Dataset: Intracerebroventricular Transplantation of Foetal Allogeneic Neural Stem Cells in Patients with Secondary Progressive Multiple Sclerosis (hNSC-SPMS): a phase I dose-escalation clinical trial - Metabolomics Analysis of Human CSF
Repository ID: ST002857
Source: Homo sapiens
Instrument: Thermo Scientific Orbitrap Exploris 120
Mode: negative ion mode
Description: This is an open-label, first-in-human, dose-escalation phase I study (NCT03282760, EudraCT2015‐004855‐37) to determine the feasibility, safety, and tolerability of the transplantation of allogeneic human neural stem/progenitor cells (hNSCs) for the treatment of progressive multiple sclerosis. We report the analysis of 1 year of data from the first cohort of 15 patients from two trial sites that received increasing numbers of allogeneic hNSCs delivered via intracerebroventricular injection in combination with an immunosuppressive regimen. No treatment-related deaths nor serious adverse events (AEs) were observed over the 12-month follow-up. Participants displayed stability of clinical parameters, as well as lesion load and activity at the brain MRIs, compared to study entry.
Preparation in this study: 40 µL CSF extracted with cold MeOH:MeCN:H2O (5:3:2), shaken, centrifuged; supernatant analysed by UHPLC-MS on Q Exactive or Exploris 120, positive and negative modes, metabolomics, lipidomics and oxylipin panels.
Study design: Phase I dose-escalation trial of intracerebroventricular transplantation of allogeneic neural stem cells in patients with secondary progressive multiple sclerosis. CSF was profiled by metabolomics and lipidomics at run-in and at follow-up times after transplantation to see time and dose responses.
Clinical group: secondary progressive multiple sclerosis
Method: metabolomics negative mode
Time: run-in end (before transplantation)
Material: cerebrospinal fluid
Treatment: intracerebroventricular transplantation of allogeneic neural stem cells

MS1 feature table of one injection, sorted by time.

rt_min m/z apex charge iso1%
0.72 264.0159 5.7e5 - -
0.72 706.9350 3.8e5 - -
0.72 428.9770 2.2e5 - -
0.72 590.9887 2.0e5 - -
0.72 452.9957 1.9e5 - -
0.72 712.9836 1.8e5 - -
0.72 734.9293 1.8e5 - -
0.72 904.9846 1.3e5 - -
0.72 558.9611 9.9e5 - -
0.72 316.9843 6.7e5 - -
0.72 398.9873 6.0e5 - -
0.72 382.9560 4.0e5 - -
0.72 658.9760 3.7e5 - -
0.72 870.9410 3.2e5 - -
0.72 546.9803 2.9e5 - -
0.72 702.9709 2.8e5 - -
0.72 494.9487 2.3e5 - -
0.72 300.9530 2.3e5 - -
0.72 422.9484 2.2e5 - -
0.72 952.9433 2.2e5 - -
0.72 234.9812 2.1e5 - -
0.72 388.9586 2.0e5 - -
0.72 722.4615 2.0e5 2 117
0.73 385.0081 1.3e6 - -
0.73 518.9674 1.2e6 - -
0.73 591.0249 1.1e6 - -
0.73 600.9708 1.0e6 - -
0.73 666.9424 8.7e5 - -
0.73 802.9534 8.5e5 - -
0.73 620.9678 7.6e5 - -
0.73 354.9611 7.4e5 - -
0.73 748.9454 6.7e5 - -
0.73 442.9927 6.5e5 - -
0.73 682.9742 6.0e5 - -
0.73 370.9924 5.3e5 - -
0.73 467.0113 4.7e5 - -
0.73 908.9178 4.6e5 - -
0.73 926.9673 4.5e5 - -
0.73 788.9376 4.0e5 - -
0.73 654.9210 3.9e5 - -
0.73 288.9894 3.8e5 - -
0.73 572.9587 3.2e5 - -
0.73 613.9601 2.9e5 - -
0.73 504.9518 2.7e5 - -
0.73 654.9617 2.5e5 - -
0.73 490.9725 2.4e5 - -
0.73 672.9423 2.2e5 - -
0.73 429.0233 2.2e5 - -
0.73 476.9575 2.2e5 - -
0.73 567.9856 2.1e5 - -
0.73 621.4698 2.1e5 - -
0.73 559.4627 2.0e5 - -
0.73 408.9693 2.0e5 - -
0.73 326.9663 1.9e5 - -
0.73 152.9782 1.9e5 - -
0.73 847.9208 1.8e5 - -
0.73 813.9066 1.8e5 - -
0.73 586.9551 1.6e5 - -
0.73 161.1003 1.6e5 - -
0.73 898.9353 1.5e5 - -
0.73 521.1374 1.4e5 - -
0.73 696.9890 1.3e6 1 25
0.73 693.9456 5.6e5 - -
0.73 553.9882 4.0e5 - -
0.73 688.9730 3.8e5 - -
0.73 854.9094 3.7e5 - -
0.73 566.4706 3.2e5 - -
0.73 551.9528 2.8e5 - -
0.73 707.9429 2.7e5 - -
0.73 572.9754 2.2e5 - -
0.73 641.4653 2.1e5 - -
0.73 525.0166 2.1e5 - -
0.73 682.4672 1.8e5 - -
0.73 700.9256 1.2e5 - -
0.74 774.9418 4.6e5 1 38
0.74 524.9957 3.7e5 - -
0.74 630.9595 3.4e5 - -
0.74 544.9633 2.6e5 - -
0.74 628.4774 2.6e5 - -
0.74 869.9302 2.0e5 - -
0.74 512.9867 2.0e5 - -
0.74 607.9490 1.9e5 - -
0.74 75.0088 9.0e5 - -
0.74 557.9534 8.2e5 - -
0.74 640.9643 6.4e5 - -
0.74 681.9633 5.7e5 - -
0.74 611.9433 5.2e5 - -
0.74 685.9308 4.8e5 1 46
0.74 661.9699 4.0e5 - -
0.74 688.9451 3.3e5 1 41
0.74 124.0016 3.1e5 - -
0.74 966.9589 2.6e5 - -
0.74 347.0199 2.5e5 - -
0.74 884.8986 2.4e5 - -
0.74 708.9407 2.4e5 - -
0.74 678.9230 2.4e5 - -
0.74 585.9653 2.4e5 - -
0.74 769.8803 2.1e5 - -
0.74 835.9390 1.9e5 - -
0.74 525.4688 1.7e5 - -
0.74 842.8876 1.7e5 - -
0.74 746.4223 1.7e5 - -
0.74 594.9478 1.6e5 - -
0.74 648.8926 1.5e5 - -
0.74 138.9995 1.5e5 - -
0.74 232.9656 1.3e6 - -
0.74 606.9706 9.6e5 - -
0.74 618.9509 9.6e5 - -
0.74 720.9503 9.5e5 1 56
0.74 91.0221 9.2e5 - -
0.74 360.9895 5.5e5 - -
0.74 426.9613 5.5e5 - -
0.74 624.9319 4.5e5 1 59
0.74 812.8991 2.8e5 - -
0.74 635.9624 2.4e5 - -
0.74 727.4338 2.3e5 2 65
0.74 653.4460 2.3e5 - -
0.74 210.0077 1.8e5 - -
0.74 775.4437 1.5e5 2 114
0.75 314.9687 1.2e6 - -
0.75 786.9222 1.2e6 1 36
0.75 565.9689 9.8e5 - -
0.75 436.9643 9.7e5 - -
0.75 591.9471 7.7e5 - -
0.75 692.9383 7.5e5 - -
0.75 744.9116 6.6e5 - -
0.75 652.9443 6.5e5 - -
0.75 630.9317 6.2e5 - -
0.75 575.9970 5.6e5 - -
0.75 550.9458 5.4e5 - -
0.75 664.9253 5.0e5 - -
0.75 738.9131 4.4e5 - -
0.75 603.9276 4.4e5 - -
0.75 587.9801 4.3e5 - -
0.75 794.9381 3.9e5 - -
0.75 892.8865 3.8e5 - -
0.75 950.9282 3.8e5 - -
0.75 594.9897 3.4e5 - -
0.75 582.9224 3.3e5 - -
0.75 600.4643 3.3e5 - -
0.75 696.9318 3.0e5 - -
0.75 808.9355 2.9e5 - -
0.75 546.4744 2.9e5 - -
0.75 648.4735 2.7e5 - -
0.75 580.4682 2.6e5 - -
0.75 578.4512 2.3e5 - -
0.75 585.9362 2.3e5 - -
0.75 412.9458 2.3e5 - -
0.75 558.4551 2.3e5 - -
0.75 633.4502 2.2e5 - -
0.75 640.9355 2.2e5 - -
0.75 740.0031 2.0e5 - -
0.75 681.9371 1.9e5 - -
0.75 628.9811 1.9e5 - -
0.75 720.8929 1.8e5 - -
0.75 346.9738 1.7e5 - -
0.75 900.9302 1.4e5 - -
0.75 244.9632 1.3e5 - -
0.75 638.9472 1.2e6 - -
0.75 556.9442 8.2e5 - -
0.75 826.9147 5.7e5 1 71
0.75 662.9085 4.9e5 - -
0.75 705.9257 4.7e5 - -
0.75 690.9034 4.4e5 - -
0.75 728.8805 4.3e5 1 53
0.75 569.9339 3.9e5 2 56
0.75 479.9783 2.9e5 - -
0.75 548.9288 2.8e5 - -
0.75 618.9224 2.1e5 - -
0.75 494.9951 2.1e5 - -
0.75 713.4363 2.0e5 - -
0.75 611.4372 2.0e5 - -
0.75 926.8815 1.7e5 - -
0.75 531.9570 1.6e5 - -
0.75 265.0168 1.6e5 - -
0.75 720.9218 1.3e5 - -
0.76 714.9523 4.3e5 - -
0.76 734.9479 3.8e5 - -
0.76 765.9169 3.3e5 - -
0.76 730.8952 2.3e5 - -
0.76 849.9362 2.1e5 - -
0.76 631.9107 1.8e5 - -
0.76 751.9002 1.8e5 - -
0.76 818.9268 1.6e5 - -
0.76 517.4533 1.5e5 - -
0.76 710.9679 1.4e5 - -
0.76 596.9367 1.3e5 - -
0.76 726.9324 4.6e5 1 32
0.76 709.9789 3.7e5 - -
0.76 483.9658 3.4e5 - -
0.76 660.9316 2.5e5 - -
0.76 675.8983 2.3e5 - -
0.76 553.9597 2.2e5 - -
0.76 507.9269 1.9e5 - -
0.76 638.9191 1.9e5 - -
0.77 504.9710 5.5e5 - -
0.77 142.9962 4.8e5 - -
0.77 182.0128 4.6e5 - -
0.77 100.0097 3.4e5 - -
0.77 767.9341 3.0e5 - -
